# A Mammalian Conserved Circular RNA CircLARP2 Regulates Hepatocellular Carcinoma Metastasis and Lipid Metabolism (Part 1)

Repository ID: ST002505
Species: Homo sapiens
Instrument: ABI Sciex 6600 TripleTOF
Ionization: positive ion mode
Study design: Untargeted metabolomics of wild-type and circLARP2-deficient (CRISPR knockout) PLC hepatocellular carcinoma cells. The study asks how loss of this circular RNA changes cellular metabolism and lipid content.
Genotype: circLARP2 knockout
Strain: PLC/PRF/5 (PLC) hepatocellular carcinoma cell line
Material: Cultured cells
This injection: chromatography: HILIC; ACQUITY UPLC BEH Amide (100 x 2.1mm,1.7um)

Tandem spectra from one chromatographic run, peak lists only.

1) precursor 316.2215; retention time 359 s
Dominant, over 50%: 100.0778
Intermediate, 10 to 50%: 144.0947, 200.1251, 316.2200, 100.0848, 102.0555, 171.1634, 200.1370

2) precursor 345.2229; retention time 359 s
Dominant, over 50%: 70.0657, 141.9888, 232.1430
Intermediate, 10 to 50%: 84.0495, 84.0598, 112.0857, 114.0566, 158.0924, 168.0815, 175.1222, 196.0647, 213.0950, 215.1183, 60.0513

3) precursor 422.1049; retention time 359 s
Dominant, over 50%: 422.1100
Minor, up to 10%: 404.0863, 404.1060, 141.9855, 404.0580, 404.1230

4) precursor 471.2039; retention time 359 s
Dominant, over 50%: 471.2097
Intermediate, 10 to 50%: 358.1352, 123.0548, 128.9538, 329.1690, 351.1833, 358.1139, 454.1686, 169.0941, 243.0767, 283.0116, 304.9990, 329.1945, 351.1437

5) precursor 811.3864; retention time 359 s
Dominant, over 50%: 811.3856
Minor, up to 10%: 793.3940

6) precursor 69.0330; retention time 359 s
Dominant, over 50%: 41.0407, 69.0333

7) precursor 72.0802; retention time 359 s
Dominant, over 50%: 72.0832
Intermediate, 10 to 50%: 72.0748

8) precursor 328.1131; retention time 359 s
Dominant, over 50%: 196.0746, 150.0676

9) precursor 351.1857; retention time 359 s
Dominant, over 50%: 128.0729, 231.1421
Intermediate, 10 to 50%: 112.0768, 164.0272, 172.1060, 256.1073, 87.0780, 112.0709, 146.0190, 172.0913, 189.1303, 210.0251, 280.1349, 315.1813

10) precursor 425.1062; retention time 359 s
Dominant, over 50%: 40.9624, 164.9265, 422.1274
Intermediate, 10 to 50%: 164.0236, 422.0840

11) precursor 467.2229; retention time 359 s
Dominant, over 50%: 467.2223, 304.1579, 321.1594
Intermediate, 10 to 50%: 286.1549, 115.0840, 130.0524, 175.1185, 279.1456, 304.1187, 321.1720, 449.2230

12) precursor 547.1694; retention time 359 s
Dominant, over 50%: 406.1227
Intermediate, 10 to 50%: 164.0290
Minor, up to 10%: 350.0782, 547.1636

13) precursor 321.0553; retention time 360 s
Dominant, over 50%: 179.9942
Intermediate, 10 to 50%: 180.0074

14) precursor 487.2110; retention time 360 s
Dominant, over 50%: 104.0684, 204.0785, 222.1012
Intermediate, 10 to 50%: 168.0596, 186.0604, 186.0834, 87.0426, 126.0596, 138.0481, 366.1091, 487.2144

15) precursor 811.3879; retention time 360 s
Dominant, over 50%: 435.7178, 447.1018, 718.1177, 751.0602, 808.8018

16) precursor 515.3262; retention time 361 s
Dominant, over 50%: 515.3325
Intermediate, 10 to 50%: 164.0291, 374.1331

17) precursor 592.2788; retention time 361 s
Dominant, over 50%: 592.2845, 548.2523, 570.2303, 570.2471, 570.2941
Intermediate, 10 to 50%: 561.7590, 583.2667

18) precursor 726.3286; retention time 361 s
Dominant, over 50%: 726.3281
Minor, up to 10%: 532.1933, 532.2354

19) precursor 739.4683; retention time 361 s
Dominant, over 50%: 739.4639
Intermediate, 10 to 50%: 357.2557, 721.4509, 164.0165

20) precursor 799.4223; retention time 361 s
Dominant, over 50%: 799.4261
Intermediate, 10 to 50%: 453.2470, 542.2607, 593.2973, 611.3093, 710.3555

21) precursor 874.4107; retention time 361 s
Dominant, over 50%: 814.0861, 843.6057

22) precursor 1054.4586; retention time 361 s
Dominant, over 50%: 1054.4551, 1054.4733
Intermediate, 10 to 50%: 217.1409, 873.8918, 1051.2450

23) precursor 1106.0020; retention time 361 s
Dominant, over 50%: 1106.0081
Intermediate, 10 to 50%: 1054.5646, 1054.3090, 1054.3409, 1054.5828, 1054.8201, 1055.0894, 1075.9231, 1075.9645

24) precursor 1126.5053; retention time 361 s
Dominant, over 50%: 1126.4963
Minor, up to 10%: 1054.5463, 1105.9800

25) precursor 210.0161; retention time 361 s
Dominant, over 50%: 72.0820, 96.0784
Intermediate, 10 to 50%: 88.0735, 117.9859, 118.9924, 146.0105

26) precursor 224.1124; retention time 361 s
Dominant, over 50%: 59.0580
Intermediate, 10 to 50%: 86.0582

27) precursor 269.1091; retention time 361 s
Dominant, over 50%: 74.0204, 74.0301, 104.0713
Intermediate, 10 to 50%: 56.0477, 93.0476, 110.0643, 123.0471, 166.0546

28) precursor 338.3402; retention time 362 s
Dominant, over 50%: 321.1696
Intermediate, 10 to 50%: 57.0717, 70.0622, 136.0773, 175.1204

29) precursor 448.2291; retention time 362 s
Dominant, over 50%: 448.2230
Intermediate, 10 to 50%: 211.1161, 164.0273, 113.0669, 115.0840, 166.0328, 221.0868, 228.1481, 331.1889, 377.2026, 404.1373

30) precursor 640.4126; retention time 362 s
Dominant, over 50%: 448.2319, 622.2920, 623.2178

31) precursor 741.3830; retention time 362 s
Dominant, over 50%: 741.3796
Intermediate, 10 to 50%: 640.2982

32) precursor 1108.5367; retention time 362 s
Dominant, over 50%: 1108.5284
Intermediate, 10 to 50%: 1078.4597
Minor, up to 10%: 1077.5046

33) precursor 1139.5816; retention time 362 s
Dominant, over 50%: 1139.5702
Minor, up to 10%: 1108.6079, 1108.5377

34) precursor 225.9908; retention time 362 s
Dominant, over 50%: 128.9507

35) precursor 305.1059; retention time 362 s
Dominant, over 50%: 164.0309
Intermediate, 10 to 50%: 120.0016, 176.0607, 62.9806, 174.0027
Minor, up to 10%: 174.9865, 269.0930

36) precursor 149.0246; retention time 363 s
Dominant, over 50%: 45.0332, 65.0073, 93.0327
Intermediate, 10 to 50%: 65.0334, 87.0439

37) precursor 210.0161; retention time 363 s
Dominant, over 50%: 96.0853, 72.0784, 146.0224
Intermediate, 10 to 50%: 72.0880, 84.0766, 84.0856, 112.1081, 117.9798, 118.9924, 152.0521

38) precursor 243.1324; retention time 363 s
Dominant, over 50%: 84.0830, 122.0701, 111.0661, 123.0736
Intermediate, 10 to 50%: 58.0633, 130.0877, 156.0496, 156.0601, 197.1091

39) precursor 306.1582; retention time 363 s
Dominant, over 50%: 70.0634
Intermediate, 10 to 50%: 121.0089, 141.9805, 158.0960, 165.0294, 289.1461

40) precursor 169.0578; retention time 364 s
Dominant, over 50%: 96.0535

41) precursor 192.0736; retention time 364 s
Dominant, over 50%: 60.0556

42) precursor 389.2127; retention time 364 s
Dominant, over 50%: 239.0099
Intermediate, 10 to 50%: 46.0611, 100.0468, 101.0585, 119.9969, 141.9837, 158.0870, 164.0163, 164.0379, 172.1022, 189.1321, 203.1480, 204.0905, 283.0233

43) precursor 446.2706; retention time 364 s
Dominant, over 50%: 446.2760, 164.0271
Intermediate, 10 to 50%: 375.2397, 429.2535, 120.0015, 225.1649, 305.0676
Minor, up to 10%: 211.1404, 225.1797, 253.1562, 270.1842, 358.2095, 428.2613, 70.0610

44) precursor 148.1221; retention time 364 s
Dominant, over 50%: 43.0184, 45.0331, 74.0070, 88.0483, 89.0546, 45.0218, 46.9947, 60.0828
Intermediate, 10 to 50%: 44.0232, 46.0278, 47.0342, 58.0621, 59.0719, 61.0781

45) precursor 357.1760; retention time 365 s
Dominant, over 50%: 136.0869, 225.1290
Intermediate, 10 to 50%: 181.0968, 357.1782, 128.9521, 146.0154, 165.1032, 178.1025, 208.0846, 208.1130, 268.1299

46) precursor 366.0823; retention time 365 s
Dominant, over 50%: 138.0579, 322.1142
Intermediate, 10 to 50%: 126.0532, 128.9537, 138.0513, 168.0759, 186.0794, 203.0598, 219.0727, 234.0479, 234.1081, 320.0671, 322.0814

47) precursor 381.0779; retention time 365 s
Dominant, over 50%: 182.0208, 222.0068, 240.0298

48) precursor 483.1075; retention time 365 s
Dominant, over 50%: 483.1067
Intermediate, 10 to 50%: 296.0611

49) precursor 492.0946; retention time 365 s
Dominant, over 50%: 210.0148, 164.0360, 351.0487
Intermediate, 10 to 50%: 210.0331, 305.0871, 327.0891, 395.1335

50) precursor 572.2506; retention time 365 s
Dominant, over 50%: 554.2695
Intermediate, 10 to 50%: 210.0086

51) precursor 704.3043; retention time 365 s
Dominant, over 50%: 180.0110, 191.0403, 599.2843, 686.2741

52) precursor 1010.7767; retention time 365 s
Dominant, over 50%: 1010.7723
Intermediate, 10 to 50%: 949.0855

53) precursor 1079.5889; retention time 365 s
Dominant, over 50%: 1076.1244, 1076.2396

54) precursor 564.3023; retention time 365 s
Dominant, over 50%: 436.1987, 133.0922, 177.1137
Intermediate, 10 to 50%: 164.0252, 164.0378, 165.0328, 380.0594, 432.7103, 433.2278, 445.0062, 446.0889, 493.2500, 547.3044

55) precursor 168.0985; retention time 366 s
Dominant, over 50%: 56.0498, 74.0216, 95.0563
Intermediate, 10 to 50%: 48.9883, 67.0397, 89.0547, 95.0673

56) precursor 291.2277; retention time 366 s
Dominant, over 50%: 146.1158
Intermediate, 10 to 50%: 120.0015, 164.0362, 87.0413, 150.0211, 60.0829
Minor, up to 10%: 62.9806, 144.9190

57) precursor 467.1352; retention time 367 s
Dominant, over 50%: 467.1397
Minor, up to 10%: 335.0972, 287.0706, 449.1123, 449.1391, 164.0324, 203.0398, 221.0133, 449.1600, 450.2059

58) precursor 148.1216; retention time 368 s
Dominant, over 50%: 43.0193, 60.0806, 89.0493, 61.0847, 85.0456
Intermediate, 10 to 50%: 45.0275, 45.0331, 46.0363, 46.9986, 74.0046, 88.0444

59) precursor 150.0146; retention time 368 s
Dominant, over 50%: 62.9761, 62.9839

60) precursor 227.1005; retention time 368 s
Dominant, over 50%: 110.0685
Intermediate, 10 to 50%: 62.9805

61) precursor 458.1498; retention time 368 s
Dominant, over 50%: 458.1479
Intermediate, 10 to 50%: 164.0252, 294.9837, 339.0186, 440.1344

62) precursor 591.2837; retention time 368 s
Dominant, over 50%: 428.2204, 504.2146
Intermediate, 10 to 50%: 365.1549, 464.1408

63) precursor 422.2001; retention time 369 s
Dominant, over 50%: 351.1675, 188.0149, 305.1635, 404.1061
Intermediate, 10 to 50%: 97.0256, 280.1231, 281.0953, 317.0377, 321.0687, 325.1354

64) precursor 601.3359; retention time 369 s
Dominant, over 50%: 407.2279
Intermediate, 10 to 50%: 583.2699, 310.1819, 504.2782
Minor, up to 10%: 164.0218, 167.9904, 194.0140, 213.1217, 323.0408, 422.2197, 460.1115

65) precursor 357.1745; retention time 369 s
Dominant, over 50%: 136.0887, 225.1335
Intermediate, 10 to 50%: 129.1007, 208.1111, 225.1482, 84.0778, 176.9830, 181.1385, 192.0635

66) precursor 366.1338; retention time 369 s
Dominant, over 50%: 138.0530
Intermediate, 10 to 50%: 366.1307, 168.0578, 276.0761, 126.0533, 204.0444, 204.0605, 348.0854

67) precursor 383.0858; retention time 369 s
Dominant, over 50%: 40.9633, 128.9490, 251.0902

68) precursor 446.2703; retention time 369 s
Dominant, over 50%: 164.0236, 211.1140, 429.2363
Intermediate, 10 to 50%: 211.1263, 211.1385, 228.1374, 305.0678, 324.2011, 358.2150, 375.2318, 429.2538, 60.0491, 70.0610, 86.0934

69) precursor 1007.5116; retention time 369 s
Dominant, over 50%: 1007.5056
Intermediate, 10 to 50%: 1007.5948, 1007.1398, 1007.3673, 1007.7955, 1007.9918
Minor, up to 10%: 1007.0818, 1007.1755, 1007.2870, 1007.7464, 1007.8267, 1007.8802, 1007.9472

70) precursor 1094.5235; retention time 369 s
Dominant, over 50%: 1094.5225
Minor, up to 10%: 1007.5189, 1064.5906, 1075.0885, 1091.1035, 1091.1499

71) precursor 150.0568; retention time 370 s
Dominant, over 50%: 62.9817
Intermediate, 10 to 50%: 56.0487, 61.0079

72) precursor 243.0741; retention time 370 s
Dominant, over 50%: 122.0746, 123.0703
Intermediate, 10 to 50%: 111.0600, 156.0529

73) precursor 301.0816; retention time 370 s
Dominant, over 50%: 152.0312, 70.0633, 84.0533, 172.0414, 283.0753
Intermediate, 10 to 50%: 98.0623, 136.0886, 141.1160, 151.0884, 152.0797, 166.0906, 169.0959, 170.0327, 256.0487

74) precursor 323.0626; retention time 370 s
Dominant, over 50%: 194.0217, 174.0063
Intermediate, 10 to 50%: 174.0174, 278.0266, 278.0571, 262.0398, 287.0279

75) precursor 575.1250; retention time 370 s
Dominant, over 50%: 241.0303
Intermediate, 10 to 50%: 416.1003, 406.1508, 416.0888, 151.9861, 160.0401, 164.0271, 279.0726, 297.0849, 335.1257

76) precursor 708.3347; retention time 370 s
Dominant, over 50%: 708.3339
Intermediate, 10 to 50%: 567.0699, 661.3040
Minor, up to 10%: 468.2675, 589.0976, 672.3825

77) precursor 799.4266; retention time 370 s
Dominant, over 50%: 623.3400, 524.2898
Intermediate, 10 to 50%: 710.3511, 710.3699, 781.4184, 354.1598, 356.1964, 453.2226, 453.2645, 524.2512, 283.1604, 354.1863, 453.2436, 524.2319

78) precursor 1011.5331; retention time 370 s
Dominant, over 50%: 799.3817

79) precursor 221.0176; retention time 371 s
Dominant, over 50%: 84.0791, 105.0670, 130.0588

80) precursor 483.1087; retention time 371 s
Dominant, over 50%: 483.1039, 296.0636
Intermediate, 10 to 50%: 280.0853, 296.0467, 104.1042, 236.9917, 280.0994
Minor, up to 10%: 86.0920, 221.0072, 296.0757, 467.1157

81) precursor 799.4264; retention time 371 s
Dominant, over 50%: 799.4254
Minor, up to 10%: 524.2898, 623.3540, 453.2316, 710.3511, 710.3811, 781.4026, 796.9124, 354.1545, 425.2568, 453.2495, 455.2412, 506.2490, 524.3187

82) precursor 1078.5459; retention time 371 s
Dominant, over 50%: 1078.5510
Minor, up to 10%: 821.4150, 1075.1616, 1075.1893, 104.1042, 799.3976, 799.4214, 799.4930, 821.4230, 1075.2123

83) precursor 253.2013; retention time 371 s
Dominant, over 50%: 84.0830, 96.0797, 139.0803, 70.0633, 98.0915, 110.0878, 112.0828, 122.0654, 124.0732, 141.1027
Intermediate, 10 to 50%: 72.0796, 98.0999, 110.0598, 110.0981

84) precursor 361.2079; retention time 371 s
Dominant, over 50%: 104.1071
Minor, up to 10%: 60.0785

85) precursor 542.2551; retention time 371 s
Dominant, over 50%: 258.1036
Intermediate, 10 to 50%: 104.1057, 280.0854, 280.1019, 280.1113
Minor, up to 10%: 86.0999, 221.0157

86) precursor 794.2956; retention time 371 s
Dominant, over 50%: 794.3007, 537.1970
Intermediate, 10 to 50%: 280.0925
Minor, up to 10%: 104.1071, 361.2079

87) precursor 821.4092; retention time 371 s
Dominant, over 50%: 821.4073
Minor, up to 10%: 537.1905, 794.2888, 537.1710, 794.3324, 280.0784, 537.2036, 794.2611, 104.1114, 546.1647, 564.1826, 803.2525, 803.2923, 818.8076

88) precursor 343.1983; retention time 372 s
Dominant, over 50%: 86.0947
Minor, up to 10%: 71.0726, 56.0508, 104.1042

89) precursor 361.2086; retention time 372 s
Dominant, over 50%: 104.1071
Minor, up to 10%: 60.0785

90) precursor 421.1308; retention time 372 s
Dominant, over 50%: 280.0901, 221.0177, 104.1071
Intermediate, 10 to 50%: 86.0947, 198.9778, 221.0428
Minor, up to 10%: 164.0218, 279.2277, 320.0648

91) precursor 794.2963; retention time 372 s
Dominant, over 50%: 794.2928, 537.2003
Intermediate, 10 to 50%: 280.0901
Minor, up to 10%: 104.1071
